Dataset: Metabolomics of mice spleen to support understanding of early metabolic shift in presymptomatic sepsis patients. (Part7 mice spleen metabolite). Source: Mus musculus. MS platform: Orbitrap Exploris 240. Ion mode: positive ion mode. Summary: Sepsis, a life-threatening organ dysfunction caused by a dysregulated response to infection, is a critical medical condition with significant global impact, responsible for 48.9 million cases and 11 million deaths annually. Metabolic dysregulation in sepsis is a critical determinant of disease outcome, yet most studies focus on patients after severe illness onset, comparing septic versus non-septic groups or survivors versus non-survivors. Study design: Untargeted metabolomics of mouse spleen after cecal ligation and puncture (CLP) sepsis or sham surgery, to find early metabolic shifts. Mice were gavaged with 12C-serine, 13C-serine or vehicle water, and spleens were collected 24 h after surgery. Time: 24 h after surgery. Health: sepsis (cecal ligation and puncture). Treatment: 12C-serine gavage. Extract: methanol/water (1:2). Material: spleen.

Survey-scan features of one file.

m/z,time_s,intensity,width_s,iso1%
758.441,342,3.4e6,3,-
757.840,342,2.2e6,3,38
758.641,342,2.1e6,3,-
203.139,344,1.2e7,3,9
543.277,344,3.8e6,3,26
246.145,345,3.0e6,3,11
599.677,345,1.9e6,3,95
589.354,345,1.7e7,3,95
799.859,346,5.2e6,3,3
799.659,346,4.1e6,3,12
800.060,346,3.8e6,3,-
540.801,346,3.5e6,3,63
799.459,346,2.0e6,3,62
800.260,346,2.0e6,3,-
261.145,347,3.9e6,3,14
279.134,347,3.7e6,9,15
260.160,348,5.5e6,4,12
220.118,348,2.8e6,3,9
237.123,349,1.9e7,3,13
120.081,349,2.0e6,5,8
196.097,349,1.1e7,3,11
618.365,349,4.6e6,3,95
517.275,349,4.2e6,3,55
179.070,349,3.4e6,3,12
189.123,351,2.5e6,3,9
613.033,351,2.3e6,3,102
782.453,351,2.1e6,3,-
223.108,351,7.6e6,3,12
203.139,352,6.6e7,3,9
132.102,352,9.0e6,3,7
405.271,352,7.5e6,3,20
225.121,352,6.2e6,3,11
286.176,352,4.6e6,5,14
157.133,352,3.1e6,3,9
427.253,352,2.1e6,3,-
233.149,353,8.7e6,3,10
359.229,354,2.5e6,3,16
316.212,355,3.3e6,3,19
792.249,355,2.1e6,3,-
308.197,356,1.3e7,3,17
231.170,357,1.2e7,3,12
278.117,357,5.3e6,3,10
300.099,357,2.2e6,3,-
288.192,358,2.3e6,3,13
336.203,359,1.0e7,3,17
419.227,359,2.7e6,3,46
671.054,359,1.7e7,3,104
243.134,359,5.7e6,3,12
643.360,359,4.6e6,3,75
261.144,359,4.4e6,3,12
429.242,359,3.4e6,3,66
503.793,359,3.2e6,3,31
503.543,359,2.7e6,3,66
401.287,359,1.9e6,3,18
203.139,360,1.8e7,3,11
233.150,360,5.8e6,3,11
86.096,360,5.8e6,3,5
225.121,360,2.1e6,3,-
239.149,361,7.0e6,3,11
247.129,361,8.1e6,3,11
267.134,361,2.2e6,3,-
439.224,362,2.8e6,3,45
354.706,362,2.3e6,3,40
694.734,362,1.9e6,3,108
235.111,363,1.3e7,3,9
274.176,363,4.4e6,3,11
430.302,363,3.8e6,3,24
433.914,363,2.4e6,3,76
650.368,363,2.4e6,3,74
253.118,364,1.0e7,3,13
341.206,364,2.0e6,3,34
469.277,365,7.5e6,3,23
574.831,365,3.9e6,3,57
280.129,365,3.8e6,3,15
372.190,366,2.2e6,3,34
332.218,367,6.7e6,3,17
274.212,367,5.5e6,3,15
586.339,367,5.3e6,3,64
630.862,367,2.2e6,3,70
420.911,367,1.9e6,3,66
146.118,368,1.7e7,3,8
86.096,368,9.1e6,3,5
263.142,368,5.0e6,3,10
203.139,368,2.9e6,3,9
678.346,368,2.0e6,3,37
262.119,369,1.2e7,3,13
557.293,369,6.3e6,3,29
245.092,369,3.8e6,3,14
581.838,369,3.0e6,3,60
159.065,369,2.9e6,4,8
231.170,370,1.3e7,3,12
188.071,370,1.3e7,3,14
229.155,370,8.8e6,12,12
205.097,370,7.5e6,3,13
352.187,370,5.2e6,3,16
510.262,370,3.4e6,3,59
374.169,370,2.5e6,3,21
302.219,370,1.1e7,3,14
316.212,370,5.9e6,3,17
247.165,370,3.5e6,3,11
575.768,370,2.9e6,3,65
566.568,370,2.1e6,3,-
754.754,370,2.0e6,3,114
237.123,372,1.4e7,3,13
540.249,372,3.1e6,3,57
429.234,372,2.4e6,3,-
166.086,372,2.0e6,3,-
146.117,372,6.9e7,3,7
86.096,372,2.8e7,3,6
267.134,372,1.4e7,3,14
155.154,372,6.5e6,3,10
294.145,372,2.6e6,3,13
569.312,373,2.2e7,3,62
517.809,373,5.2e6,3,52
693.831,373,4.6e6,3,77
462.890,373,4.3e6,3,82
283.175,373,3.6e6,3,13
300.201,373,3.1e6,3,-
265.122,373,1.9e6,3,-
658.313,374,4.3e6,3,67
439.211,374,2.9e6,3,76
496.733,374,8.9e6,3,54
396.706,374,2.9e6,3,41
737.760,375,3.4e6,3,128
614.797,376,9.2e6,3,69
410.200,376,7.8e6,3,71
217.155,376,5.5e6,3,-
700.070,376,1.9e6,3,131
540.314,376,3.4e6,3,27
281.113,377,3.2e6,3,-
632.309,378,1.2e7,3,70
500.585,378,1.7e7,3,80
750.373,378,1.0e7,3,77
293.150,378,3.9e6,3,15
302.207,379,5.6e6,3,14
253.152,379,5.0e6,3,10
231.170,380,7.9e7,3,12
300.192,380,2.9e7,4,15
368.229,380,7.3e6,3,20
217.155,380,7.2e6,3,10
461.333,380,6.9e6,3,25
308.160,380,6.0e6,3,15
467.562,380,3.2e6,3,71
483.315,380,2.4e6,3,-
72.081,380,2.2e6,3,-
700.839,380,2.2e6,3,87
659.614,380,8.6e6,3,44
659.363,380,6.2e6,3,111
322.174,380,4.9e6,5,15
452.730,380,3.5e6,3,46
878.815,380,2.1e6,3,153
443.883,380,2.0e6,3,77
237.123,381,9.0e6,3,12
130.159,381,2.1e6,3,-
114.091,382,7.9e6,3,6
663.118,382,2.1e6,3,43
414.872,382,4.5e6,3,64
344.228,382,4.3e6,3,15
621.805,382,3.0e6,3,72
265.155,383,4.3e6,3,13
505.256,384,9.6e6,3,84
576.320,384,3.4e6,3,72
650.315,384,2.9e6,3,70
757.381,384,2.3e6,3,84
180.102,385,5.6e7,3,11
120.081,385,1.8e7,3,8
720.889,385,4.7e6,3,56
721.140,385,4.5e6,3,-
524.263,385,3.8e6,3,89
720.638,385,3.0e6,3,46
711.872,385,2.5e6,3,79
785.892,385,2.1e6,3,84
263.142,386,2.3e6,3,14
617.885,386,2.4e6,3,79
512.300,387,7.5e7,3,85
767.946,387,4.8e7,3,87
503.741,387,5.6e6,3,46
295.165,387,4.6e6,3,17
519.627,387,2.6e6,3,92
778.937,387,2.3e6,3,100
85.328,387,2.1e6,2,-
530.273,387,2.0e6,3,81
281.149,388,2.3e6,3,-
724.393,388,2.0e6,3,49
639.317,388,6.7e6,3,68
795.109,388,3.7e6,3,130
276.134,389,4.5e7,3,15
298.116,389,1.5e7,3,15
259.108,389,1.1e7,3,14
551.261,389,1.0e7,2,35
388.254,389,6.5e6,3,17
245.186,389,3.3e6,3,12
314.090,389,2.7e6,3,16
573.817,389,2.0e6,3,69
334.180,390,2.0e6,3,-
458.309,390,2.5e6,3,22
227.175,391,2.9e6,4,13
265.155,392,1.7e7,3,15
660.602,392,6.8e6,3,6
689.358,392,6.0e6,3,43
660.351,392,4.6e6,3,100
689.108,392,3.8e6,3,113
661.103,392,2.5e6,3,-
880.132,392,2.2e6,3,154
516.972,394,1.2e7,3,92
263.142,394,1.2e7,3,12
774.955,394,7.7e6,3,92
251.139,395,2.3e7,3,13
231.170,395,1.1e7,3,12
273.121,395,3.9e6,3,12
304.166,395,3.2e6,3,18
432.280,395,3.1e6,3,20
540.259,395,2.2e6,3,52
243.170,396,6.7e6,3,11
553.838,396,5.6e6,3,60
329.150,396,3.5e6,3,19
703.899,396,3.2e6,3,83
245.186,396,1.2e7,3,13
647.825,396,1.0e7,3,68
346.234,396,5.8e6,3,16
368.216,396,4.8e6,3,17
699.417,396,2.5e6,3,80
619.814,397,6.8e6,3,71
418.208,397,4.9e6,3,24
373.281,397,4.6e6,3,18
274.176,397,4.1e6,3,13
440.191,397,3.7e6,3,20
413.545,397,2.1e6,3,72
233.149,398,1.3e7,3,10
401.287,398,1.2e7,3,19
255.132,398,5.4e6,3,10
670.338,399,5.9e6,4,78
663.330,400,2.6e7,4,77
294.145,400,4.5e6,3,14
316.127,400,4.2e6,3,13
203.139,400,4.0e6,3,-
476.307,400,3.0e6,3,21
442.556,400,2.7e6,4,74
330.239,400,7.2e6,3,19
225.121,400,2.4e6,3,-
238.099,400,2.2e6,3,-
689.358,401,2.4e6,3,50
718.115,401,2.3e6,3,47
689.107,401,1.9e6,3,104
217.154,402,4.5e7,3,11
219.113,402,1.4e7,3,14
202.086,402,1.2e7,3,11
239.136,402,9.5e6,3,10
146.117,402,7.4e6,3,8
245.186,402,5.0e6,3,-
433.302,402,2.8e6,3,-
263.139,402,2.5e6,4,16
241.094,402,2.0e6,3,-
267.134,402,2.0e6,3,-
813.930,402,1.9e6,3,62
297.127,402,2.6e6,3,-
247.165,404,8.1e6,3,12
269.147,404,2.8e6,3,-
520.333,404,2.1e6,3,23
547.267,405,3.2e6,3,56
261.144,405,2.8e6,3,12
251.139,406,1.9e6,3,16
485.308,406,3.6e6,3,59
279.170,406,3.5e6,4,16
281.150,407,1.5e7,3,15
303.132,407,4.7e6,3,14
564.359,407,1.9e6,3,26
277.156,408,3.2e6,3,13
318.181,409,1.9e6,3,20
170.118,410,4.0e6,3,9
465.213,410,3.7e6,3,30
249.127,410,3.3e6,3,11
279.170,411,3.0e7,3,16
756.148,411,8.7e6,3,9
755.897,411,5.4e6,3,132
604.009,411,4.9e6,3,108
756.649,411,3.8e6,3,-
301.152,411,2.4e6,3,15
580.277,412,4.9e6,3,34
172.133,412,2.4e6,5,9
470.240,413,2.9e6,3,50
159.065,414,5.8e6,3,7
236.113,414,4.3e6,3,10
267.132,414,2.2e6,3,11
309.181,415,1.9e6,3,17
245.186,416,8.3e7,3,13
267.168,416,1.3e7,3,14
489.365,416,5.8e6,3,27
146.118,416,5.4e6,3,7
217.107,416,3.1e6,3,13
313.155,416,1.9e6,3,-
343.165,417,2.3e6,3,22
759.652,418,1.4e7,3,53
759.402,418,9.5e6,3,131
784.905,418,2.7e6,3,52
607.923,418,2.5e6,3,-
608.124,418,2.1e6,3,-
784.654,418,2.0e6,3,120
279.170,418,1.4e7,3,17
794.378,418,6.7e6,3,93
301.152,418,2.7e6,3,16
415.292,419,2.9e6,3,20
344.254,420,1.4e7,3,18
366.236,420,3.8e6,3,17
213.160,420,1.9e6,3,-
583.649,421,2.2e6,3,116
693.348,422,3.1e6,3,83
736.864,422,1.4e7,3,91
823.936,422,6.8e6,3,64
824.187,422,6.4e6,3,7
823.686,422,3.5e6,3,56
659.351,422,2.3e6,3,-
491.579,422,2.1e6,4,92
659.551,422,2.0e6,3,-
277.158,423,2.6e6,3,13
788.409,424,4.7e6,3,50
788.158,424,2.8e6,3,139
588.321,425,2.0e6,3,89
769.243,426,1.9e6,3,30
259.202,426,5.0e6,4,14
241.204,428,2.1e6,3,31
852.693,428,2.2e6,3,62
352.160,429,2.8e7,3,16
275.113,429,1.3e7,3,14
357.116,429,5.5e6,3,16
768.393,430,1.9e6,3,-
514.360,430,5.9e6,3,29
209.201,431,7.6e6,3,14
251.185,433,2.7e6,5,11
293.186,434,1.5e7,3,18
315.168,434,4.8e6,3,17
218.211,434,4.6e6,3,13
183.078,435,3.5e6,3,-
613.429,436,4.8e6,3,34
161.096,436,3.9e6,3,11
231.207,438,2.3e6,3,-
367.238,438,2.2e6,3,25
163.133,440,1.6e7,3,9
107.070,440,7.2e6,3,-
89.060,440,4.9e6,3,-
358.270,440,4.1e6,3,18
380.252,440,2.3e6,3,-
171.149,443,3.4e7,3,9
200.164,444,5.7e6,3,14
322.210,444,4.5e6,3,16
300.228,444,3.5e6,3,-
254.173,444,3.1e6,3,-
255.207,444,2.4e6,3,-
222.146,444,2.3e6,3,-
627.444,444,6.8e6,3,35
261.127,444,2.1e6,3,-
767.139,446,2.6e6,3,-
457.339,446,2.2e6,3,26
828.429,446,1.9e6,3,-
766.990,446,2.7e6,4,-
828.348,446,2.6e6,3,-
796.528,446,2.5e6,3,-
767.064,446,2.4e6,3,-
350.181,446,2.1e6,3,-
739.563,446,2.1e6,3,-
796.488,446,2.1e6,3,-
739.777,446,2.0e6,3,-
796.411,446,2.0e6,3,-
862.738,446,1.9e6,3,-
767.027,447,2.6e6,3,-
796.566,447,2.5e6,5,-
796.451,447,2.4e6,3,-
652.154,447,1.9e6,3,-
707.138,448,4.9e6,3,47
707.389,448,3.8e6,3,-
706.888,448,2.6e6,3,-
565.912,448,2.5e6,3,-
566.113,448,2.2e6,3,-
771.037,450,2.8e6,3,-
642.698,450,2.5e6,3,-
771.237,450,2.3e6,3,-
770.836,450,2.2e6,4,-
642.531,450,2.1e6,3,86
703.634,451,1.8e7,3,48
703.384,451,1.2e7,3,128
563.109,451,2.4e6,3,-
563.309,451,2.1e6,3,-
187.126,453,1.2e7,3,9
214.090,454,6.0e6,3,11
214.180,455,2.1e6,3,-
364.197,456,7.2e6,3,17
369.152,456,3.0e6,3,-
287.149,456,2.0e6,3,-
246.243,459,6.1e6,3,15
570.423,459,2.2e6,3,33
683.545,460,3.2e6,3,-
683.378,460,2.7e6,3,90
87.044,460,2.2e6,3,-
820.053,460,2.2e6,3,-
819.852,460,2.0e6,3,-
820.253,460,1.9e6,3,-
332.161,461,2.6e6,3,19
226.180,463,1.3e7,3,14
244.191,463,5.4e6,3,-
266.173,463,2.6e6,3,-
